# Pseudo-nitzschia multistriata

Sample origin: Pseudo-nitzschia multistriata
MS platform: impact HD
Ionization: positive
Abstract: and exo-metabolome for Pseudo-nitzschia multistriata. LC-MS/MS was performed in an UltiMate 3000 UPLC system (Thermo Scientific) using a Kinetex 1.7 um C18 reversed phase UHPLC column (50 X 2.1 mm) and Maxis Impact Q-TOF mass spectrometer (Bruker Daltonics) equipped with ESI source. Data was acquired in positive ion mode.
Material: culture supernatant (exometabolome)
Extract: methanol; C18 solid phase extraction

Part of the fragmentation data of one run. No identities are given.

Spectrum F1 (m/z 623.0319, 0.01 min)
mz_values = [289.927,331.940,351.948,353.942,393.961,395.957,413.968,415.964,455.981,457.979,475.988,477.984,540.003,541.004,558.014,559.016,623.032];
intensity_values = [4,8,5,4,17,4,11,11,14,4,17,30,84,10,29,4,100];

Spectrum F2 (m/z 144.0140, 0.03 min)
mz_values = [85.975,91.010,96.966,98.983,111.983,112.989,113.992,125.999,138.985,144.015];
intensity_values = [4,6,8,3,23,100,5,19,4,23];

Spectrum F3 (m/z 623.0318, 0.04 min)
mz_values = [289.926,290.910,291.921,329.944,331.940,351.948,353.943,373.953,393.960,413.968,415.964,455.981,457.978,475.988,477.984,478.979,540.003,541.005,558.014,559.016,623.032];
intensity_values = [6,4,4,4,10,7,5,4,21,14,12,20,6,21,37,4,89,11,34,4,100];

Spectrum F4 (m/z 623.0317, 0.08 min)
mz_values = [287.931,289.926,329.943,331.940,351.947,353.942,393.960,413.968,415.965,455.980,457.977,475.987,477.984,478.983,540.003,541.005,558.014,559.017,623.032];
intensity_values = [4,5,4,10,7,4,16,12,11,15,5,20,34,4,89,11,29,4,100];

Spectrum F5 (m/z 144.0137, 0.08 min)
mz_values = [84.966,85.973,90.901,96.965,98.985,111.982,112.990,113.991,121.979,126.002,131.937,138.984,144.015];
intensity_values = [6,3,5,4,8,26,100,6,3,24,3,3,31];

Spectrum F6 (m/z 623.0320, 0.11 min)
mz_values = [289.926,331.941,351.948,353.942,393.961,413.969,415.963,455.981,457.974,475.987,477.984,478.983,540.003,541.005,558.014,623.032];
intensity_values = [4,9,8,4,19,10,11,15,6,18,33,4,87,9,31,100];

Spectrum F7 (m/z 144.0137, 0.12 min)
mz_values = [60.935,85.973,96.964,98.980,108.917,111.982,112.990,114.987,126.000,144.013];
intensity_values = [4,3,5,3,3,27,100,4,28,23];

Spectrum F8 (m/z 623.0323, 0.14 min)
mz_values = [289.926,331.940,351.948,353.943,373.952,393.961,395.956,413.968,415.963,455.980,457.975,475.988,477.983,540.003,541.005,558.014,559.016,623.032];
intensity_values = [6,10,7,5,4,20,4,12,12,18,5,21,34,96,11,29,4,100];

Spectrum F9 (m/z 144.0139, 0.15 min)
mz_values = [96.965,97.963,98.984,111.983,112.990,113.981,113.992,114.987,126.000,127.002,140.979,144.013];
intensity_values = [4,6,6,48,100,5,6,9,20,4,5,33];

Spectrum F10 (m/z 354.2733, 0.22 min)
mz_values = [84.915,98.934,116.946,140.881,158.896,176.909,190.927,194.922,198.914,204.907,208.940,212.936,214.894,216.927,222.920,228.910,232.906,234.939,236.937,246.924,250.918,252.917,252.949,258.902,264.936,268.930,278.950,282.947];
intensity_values = [11,5,5,5,15,9,4,30,4,8,6,4,24,5,22,6,16,13,6,8,100,4,4,4,35,19,7,4];

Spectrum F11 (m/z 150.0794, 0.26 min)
mz_values = [68.933,70.017,71.019,74.884,76.881,79.008,84.914,86.053,86.948,88.032,98.933,104.964,106.029,106.044,107.010,107.033,114.052,117.997,122.976,123.979,127.984,130.967,132.066,133.015,133.071,137.049,145.998,150.079];
intensity_values = [3,40,4,12,11,3,4,5,8,48,3,14,3,7,4,6,22,8,21,3,13,5,100,4,7,3,8,65];

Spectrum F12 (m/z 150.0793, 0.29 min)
mz_values = [68.001,68.933,70.017,74.884,84.036,86.947,88.032,99.982,104.963,105.965,106.024,106.046,107.032,109.036,114.053,116.030,117.995,122.976,123.977,127.982,128.949,132.066,133.015,133.069,134.958,145.996,146.963,150.079];
intensity_values = [4,6,51,13,6,8,45,4,18,5,5,7,10,9,19,4,4,25,6,15,5,100,5,7,4,8,6,46];

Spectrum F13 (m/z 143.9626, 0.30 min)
mz_values = [60.900,70.946,80.004,98.983,100.853,102.851,111.982,112.990,113.994,114.986,126.000,127.001,137.964];
intensity_values = [1,2,2,3,3,3,28,100,7,3,25,1,2];

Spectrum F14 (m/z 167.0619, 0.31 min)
mz_values = [74.883,79.008,80.999,82.002,84.915,102.928,108.038,110.031,118.049,118.981,120.041,120.943,121.051,122.034,123.041,125.950,134.025,136.994,137.998,138.957,138.992,139.063,142.003,143.962,148.043,149.048,161.975,167.062];
intensity_values = [4,1,34,3,100,21,2,3,4,4,5,15,4,10,2,1,2,5,2,8,3,8,1,3,2,1,2,8];

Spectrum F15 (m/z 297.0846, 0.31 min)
mz_values = [74.883,76.881,80.999,98.934,106.959,110.031,122.033,123.040,129.996,162.059,163.068,181.012,184.804,188.090,189.087,192.031,202.816,202.903,203.103,205.121,207.030,221.062,233.062,240.837,256.853,258.852,269.087,297.086];
intensity_values = [4,2,12,3,4,2,100,16,3,2,6,2,3,6,3,4,2,2,3,4,2,3,3,3,2,4,6,8];

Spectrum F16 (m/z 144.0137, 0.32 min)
mz_values = [70.946,71.955,80.002,84.965,85.973,97.965,98.984,111.982,112.990,113.994,114.986,126.000,127.003,127.997,144.014];
intensity_values = [3,1,2,1,1,1,3,33,100,7,4,25,2,1,28];

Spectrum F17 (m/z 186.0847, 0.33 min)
mz_values = [74.883,76.881,82.019,83.003,83.023,84.915,86.014,94.021,98.020,98.934,100.033,101.908,102.851,104.850,116.947,120.944,125.024,134.961,135.967,137.934,138.056,148.979,150.057,152.973,155.948,161.897,168.071,186.085];
intensity_values = [3,2,22,5,1,5,1,2,1,8,4,2,4,1,10,2,2,5,1,1,2,1,1,5,2,1,1,100];

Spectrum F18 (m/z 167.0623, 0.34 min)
mz_values = [76.880,79.007,80.999,81.025,82.000,84.915,86.909,100.965,102.930,103.013,107.011,107.030,118.982,120.043,120.943,121.050,122.034,122.055,123.042,136.993,138.956,138.993,139.062,140.987,148.978,161.978,165.012,167.063];
intensity_values = [3,2,40,2,3,100,2,2,19,2,2,2,3,8,13,4,16,3,3,4,11,2,15,2,3,4,2,7];

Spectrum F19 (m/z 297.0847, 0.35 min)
mz_values = [80.999,84.035,84.914,98.932,106.958,122.034,123.040,130.980,134.960,144.013,148.008,148.865,150.994,165.018,166.990,179.980,182.989,188.090,189.015,190.995,205.121,207.026,209.041,210.913,221.062,258.848,284.920,297.084];
intensity_values = [6,3,3,4,3,100,15,2,3,2,3,2,3,2,3,2,5,7,3,4,3,3,3,2,4,2,2,10];

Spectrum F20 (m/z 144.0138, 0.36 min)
mz_values = [70.947,71.955,80.002,84.966,85.974,97.964,98.984,111.982,112.990,113.994,114.986,126.000,127.003,144.014];
intensity_values = [3,1,2,1,2,1,3,33,100,7,4,26,2,30];

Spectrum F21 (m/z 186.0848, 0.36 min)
mz_values = [74.883,82.019,83.004,84.004,84.914,85.021,94.020,98.933,100.033,102.851,104.850,108.041,110.057,116.948,120.866,120.945,122.059,134.960,138.060,138.970,143.887,150.994,152.974,157.982,175.996,177.011,182.990,186.085];
intensity_values = [1,20,5,1,6,1,1,9,5,3,1,1,3,3,1,2,1,4,2,1,1,1,7,1,1,1,1,100];

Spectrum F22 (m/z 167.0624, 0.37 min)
mz_values = [76.881,80.999,84.915,95.006,97.950,98.932,102.929,106.024,107.027,110.937,118.979,120.043,120.943,121.050,122.032,122.055,123.041,136.974,136.995,138.957,139.064,139.970,146.963,148.042,150.058,160.012,164.977,167.061];
intensity_values = [4,54,100,5,5,4,29,6,4,6,8,36,14,28,12,8,11,5,6,13,10,6,8,9,5,6,5,6];

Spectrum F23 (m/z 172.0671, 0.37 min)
mz_values = [68.000,68.984,82.018,84.000,84.036,84.915,86.014,90.860,91.013,95.006,97.020,98.934,100.966,102.929,106.025,118.962,118.981,124.038,128.947,134.962,136.996,137.994,146.965,148.998,152.972,157.979,164.976,172.067];
intensity_values = [5,2,1,2,2,10,4,4,2,2,2,3,2,2,3,2,3,7,2,3,5,2,3,2,2,4,6,100];

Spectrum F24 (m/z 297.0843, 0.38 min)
mz_values = [80.999,101.995,106.958,110.030,122.033,123.040,130.980,132.982,144.013,146.963,147.059,148.010,150.031,150.995,162.998,163.072,181.008,188.091,190.995,191.033,192.030,205.119,207.028,209.044,221.061,233.063,269.090,297.084];
intensity_values = [7,3,5,2,100,12,2,2,2,1,3,4,2,2,2,3,2,4,2,1,3,4,2,3,2,2,2,10];

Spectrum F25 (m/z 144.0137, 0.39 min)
mz_values = [70.946,71.955,80.003,84.965,85.974,97.963,98.985,111.982,112.990,113.993,114.986,126.000,127.004,127.996,144.014];
intensity_values = [3,1,3,2,2,1,3,33,100,6,3,24,2,1,30];

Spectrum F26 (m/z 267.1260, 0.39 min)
mz_values = [80.999,88.031,98.933,101.018,110.031,118.047,122.034,123.041,124.050,128.035,132.065,136.026,137.047,138.057,139.063,150.033,162.997,164.081,164.974,167.063,174.074,209.115,210.120,221.115,237.113,239.128,265.172,267.126];
intensity_values = [51,4,4,4,8,4,100,88,35,3,4,11,6,4,17,5,4,3,4,7,5,41,6,6,33,27,4,37];

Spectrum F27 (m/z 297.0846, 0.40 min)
mz_values = [80.999,84.036,110.030,122.034,123.039,129.994,130.978,144.014,147.058,148.009,150.034,163.068,165.018,174.075,180.029,188.089,189.088,191.063,192.031,203.102,205.118,221.062,233.063,233.118,251.075,269.090,297.086];
intensity_values = [8,2,1,100,15,1,2,1,2,1,2,2,1,1,1,5,1,1,3,1,3,1,1,1,1,4,11];

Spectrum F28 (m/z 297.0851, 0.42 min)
mz_values = [80.999,84.036,107.021,122.034,123.040,129.996,147.056,148.010,150.033,163.067,180.030,187.084,188.090,189.088,192.032,203.103,205.119,210.046,221.062,233.064,233.117,269.088,297.085];
intensity_values = [8,1,1,100,15,1,2,1,2,3,1,1,6,2,3,2,4,1,2,1,1,3,11];

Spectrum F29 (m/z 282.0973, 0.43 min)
mz_values = [80.999,82.007,107.019,110.031,111.035,122.034,123.042,124.049,125.052,132.065,137.047,139.063,144.014,165.045,186.075,204.087,205.091,221.116,222.120,223.078,224.076,233.064,249.114,253.092,253.145,254.093,254.149,282.093];
intensity_values = [3,3,2,40,3,18,100,59,4,1,10,3,8,1,1,7,1,13,1,5,1,1,4,16,8,2,2,2];

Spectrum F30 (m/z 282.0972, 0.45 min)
mz_values = [80.999,82.007,107.020,110.032,111.034,122.034,123.042,124.049,125.052,132.066,137.047,139.063,144.014,162.061,163.063,165.046,174.072,203.103,204.088,221.115,222.120,223.079,236.063,249.114,253.091,253.146,254.095,254.149];
intensity_values = [4,2,2,37,3,18,100,61,3,1,11,3,8,1,1,1,1,1,7,15,2,3,1,4,16,6,3,1];

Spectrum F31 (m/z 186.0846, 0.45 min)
mz_values = [79.008,80.004,82.020,83.004,83.024,84.914,85.019,86.016,94.022,95.008,98.934,100.034,110.056,114.967,116.949,119.034,123.032,134.961,138.056,140.073,146.997,148.006,150.059,152.975,162.996,168.071,186.085];
intensity_values = [1,1,20,5,1,1,1,1,2,1,1,5,1,1,1,1,1,1,4,1,1,1,2,1,1,1,100];

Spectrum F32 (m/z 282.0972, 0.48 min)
mz_values = [80.999,82.007,96.013,107.021,110.031,111.035,122.034,123.042,124.049,125.052,132.066,137.047,139.063,144.013,162.058,165.047,204.088,205.089,221.116,222.119,223.079,233.062,249.114,253.091,253.145,254.096,254.150,280.134];
intensity_values = [6,3,1,1,37,2,23,100,54,3,2,9,3,7,1,2,5,1,13,2,3,1,4,15,9,1,2,1];

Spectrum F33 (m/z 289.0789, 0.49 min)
mz_values = [110.972,112.951,114.967,128.986,130.966,132.982,144.013,145.022,147.000,148.976,150.995,154.968,157.050,162.996,165.013,166.993,169.008,172.983,173.020,189.016,190.996,191.032,191.996,207.030,209.009,209.046,219.029,289.077];
intensity_values = [9,11,11,17,15,10,24,8,23,15,23,34,26,11,46,10,9,46,8,12,100,19,9,20,33,44,9,9];

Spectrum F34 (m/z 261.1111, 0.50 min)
mz_values = [114.983,116.945,130.963,132.980,134.959,144.014,147.046,148.977,149.050,150.997,152.955,152.977,158.047,165.012,172.982,173.018,190.998,191.030,199.073,207.030,209.044,219.029,222.045,231.046,232.055,233.065,245.062,261.111];
intensity_values = [14,13,9,11,9,7,18,19,8,12,10,8,7,18,13,9,18,7,41,14,15,14,14,8,54,14,8,100];

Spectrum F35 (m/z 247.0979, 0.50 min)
mz_values = [80.999,106.025,122.034,123.042,133.040,134.035,146.999,147.057,150.994,159.047,160.055,161.041,165.014,173.065,174.074,175.070,176.075,178.069,184.056,187.048,190.994,200.057,202.071,203.074,204.081,209.008,219.101,247.099];
intensity_values = [21,10,16,41,23,16,8,8,7,12,43,21,7,9,87,15,12,10,15,9,12,8,66,17,7,8,39,100];

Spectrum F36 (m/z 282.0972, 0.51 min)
mz_values = [80.999,82.006,100.035,107.020,110.031,111.035,122.034,123.041,124.049,125.052,132.065,137.047,138.054,139.063,144.013,163.065,165.047,186.075,204.088,221.116,222.120,223.077,236.119,249.114,253.091,253.146,254.094,254.150];
intensity_values = [7,3,2,2,29,2,41,100,45,4,3,7,1,3,4,1,2,1,5,12,2,2,1,8,11,18,2,3];

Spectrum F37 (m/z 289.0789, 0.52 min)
mz_values = [110.973,112.951,114.967,128.985,130.965,144.013,144.982,147.000,148.979,150.994,154.970,157.051,162.997,165.014,166.993,171.005,172.984,181.007,189.016,190.996,191.031,191.999,195.033,207.029,209.011,209.044,210.011,289.077];
intensity_values = [7,7,13,16,12,36,9,34,17,17,37,25,7,30,15,8,54,7,10,100,16,8,7,17,16,30,7,14];

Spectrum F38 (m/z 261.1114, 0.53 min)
mz_values = [98.932,114.981,128.990,130.966,132.980,147.044,149.050,150.994,154.967,165.012,166.992,172.981,173.052,175.004,178.001,190.996,191.024,195.030,199.071,200.082,209.044,222.047,231.048,232.055,233.060,242.077,245.065,261.113];
intensity_values = [7,10,9,7,9,20,13,7,6,8,7,12,7,7,6,14,21,6,34,10,12,18,11,60,19,6,11,100];

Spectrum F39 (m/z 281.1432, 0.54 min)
mz_values = [80.999,82.006,100.034,107.020,110.031,111.034,122.033,123.042,124.049,125.052,132.066,137.048,138.055,139.062,144.014,147.059,150.035,163.057,165.047,186.075,204.087,221.115,222.121,249.114,253.091,253.146,254.148,281.143];
intensity_values = [15,3,4,2,22,1,39,100,30,2,4,5,2,1,4,1,1,1,2,1,4,7,1,4,4,12,2,9];

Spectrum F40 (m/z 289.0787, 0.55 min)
mz_values = [112.951,114.968,128.986,130.965,132.982,144.015,144.984,147.000,148.979,150.995,154.967,157.052,160.980,165.013,166.992,169.007,171.000,172.982,173.023,183.006,189.016,190.995,191.031,201.014,207.029,209.008,209.043,289.078];
intensity_values = [7,8,10,8,14,17,6,15,7,15,12,36,7,31,9,10,6,45,6,7,10,100,11,6,13,34,20,16];

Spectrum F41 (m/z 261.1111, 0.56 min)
mz_values = [109.026,114.002,114.981,147.046,148.042,148.978,149.048,150.993,157.048,165.011,169.011,173.053,178.002,190.997,191.028,199.072,200.074,204.035,207.027,209.044,215.029,219.032,222.048,231.049,232.056,233.063,245.065,261.110];
intensity_values = [6,6,16,29,6,9,17,8,7,6,6,8,7,28,16,42,9,6,17,10,10,6,18,18,82,15,23,100];

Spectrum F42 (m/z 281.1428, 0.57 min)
mz_values = [80.999,82.006,100.034,107.020,110.031,122.034,123.041,124.048,125.052,132.066,135.056,137.048,138.054,142.052,144.013,150.032,160.012,163.057,165.047,204.087,221.116,222.118,223.079,249.114,253.091,253.146,254.149,281.144];
intensity_values = [18,4,3,2,21,49,100,27,3,3,1,4,2,2,5,2,1,2,3,3,8,1,1,4,3,15,1,14];

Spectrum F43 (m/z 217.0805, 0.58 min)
mz_values = [79.009,84.000,91.010,97.022,99.003,109.024,112.036,125.024,130.966,132.982,139.040,144.046,147.005,148.979,150.935,150.995,152.973,155.989,164.975,166.992,168.075,168.949,173.040,190.989,205.013,207.028,209.043,217.081];
intensity_values = [10,9,9,9,19,10,12,15,8,8,9,13,8,24,20,18,10,9,10,29,8,10,12,10,8,17,12,100];

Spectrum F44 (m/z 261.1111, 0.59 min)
mz_values = [98.932,109.025,114.981,132.981,147.045,148.980,149.050,150.995,160.041,164.010,165.015,165.062,173.053,189.016,191.028,192.029,199.072,200.076,209.043,211.075,216.036,219.031,222.046,231.045,232.055,233.061,245.063,261.112];
intensity_values = [11,7,16,6,22,6,13,11,5,5,8,5,6,7,12,6,26,9,11,5,8,7,19,11,70,20,8,100];

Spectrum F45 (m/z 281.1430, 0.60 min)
mz_values = [80.999,82.006,100.034,107.020,110.031,122.034,123.041,124.048,125.053,132.065,137.047,138.054,139.063,144.014,147.059,150.033,163.060,165.045,178.068,186.075,204.087,221.116,236.117,249.113,253.090,253.146,254.150,281.143];
intensity_values = [19,4,3,2,19,53,100,27,2,3,4,2,2,3,1,2,2,2,1,2,2,8,2,4,2,14,2,13];

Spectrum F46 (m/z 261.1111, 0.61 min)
mz_values = [109.024,111.040,114.982,123.042,130.964,132.981,134.960,147.045,148.978,149.047,150.993,154.045,158.040,160.043,175.055,191.026,199.073,203.031,207.027,209.043,212.078,217.017,222.046,231.046,232.056,233.060,245.063,261.111];
intensity_values = [5,6,6,5,5,5,5,16,7,7,9,5,6,4,5,11,22,6,8,13,6,6,19,6,34,11,11,100];

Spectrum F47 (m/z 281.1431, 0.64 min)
mz_values = [80.999,82.006,100.034,108.017,110.031,111.035,122.034,123.041,124.049,125.053,132.067,137.048,138.057,139.064,142.051,144.013,150.034,163.057,165.047,186.072,204.087,221.115,236.119,249.114,253.092,253.146,254.148,281.143];
intensity_values = [19,5,2,1,16,1,46,100,27,2,3,4,2,1,2,4,2,1,3,1,3,6,1,4,2,12,2,11];

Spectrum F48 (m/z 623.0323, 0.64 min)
mz_values = [289.925,290.910,329.944,331.941,351.948,353.943,393.960,413.968,415.964,455.982,457.977,475.987,477.984,540.003,541.007,558.014,559.016,623.032];
intensity_values = [6,4,4,7,7,4,18,13,11,14,5,18,31,77,10,26,4,100];

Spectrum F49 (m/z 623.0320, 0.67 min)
mz_values = [287.930,289.926,331.941,351.947,393.961,413.968,415.965,455.981,457.978,475.987,477.984,540.003,541.006,558.014,559.018,623.032];
intensity_values = [4,5,8,6,15,11,12,15,6,17,30,85,10,25,4,100];

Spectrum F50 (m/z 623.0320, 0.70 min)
mz_values = [125.954,289.925,290.910,331.940,351.948,353.943,373.955,393.961,395.956,413.968,415.965,455.980,457.978,475.987,477.983,478.983,540.003,541.004,558.014,623.032];
intensity_values = [4,5,4,8,7,4,4,17,4,12,11,18,6,22,34,4,87,9,29,100];

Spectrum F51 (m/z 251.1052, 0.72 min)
mz_values = [82.007,115.014,119.047,122.030,123.041,124.046,126.006,137.061,148.957,148.983,150.996,152.007,157.063,165.012,175.082,178.014,179.023,192.032,203.912,207.002,209.040,210.046,211.050,219.047,220.054,232.073,249.106,249.175];
intensity_values = [8,8,10,13,51,8,11,9,14,15,10,12,8,10,10,10,47,11,14,12,9,100,18,8,79,11,10,39];
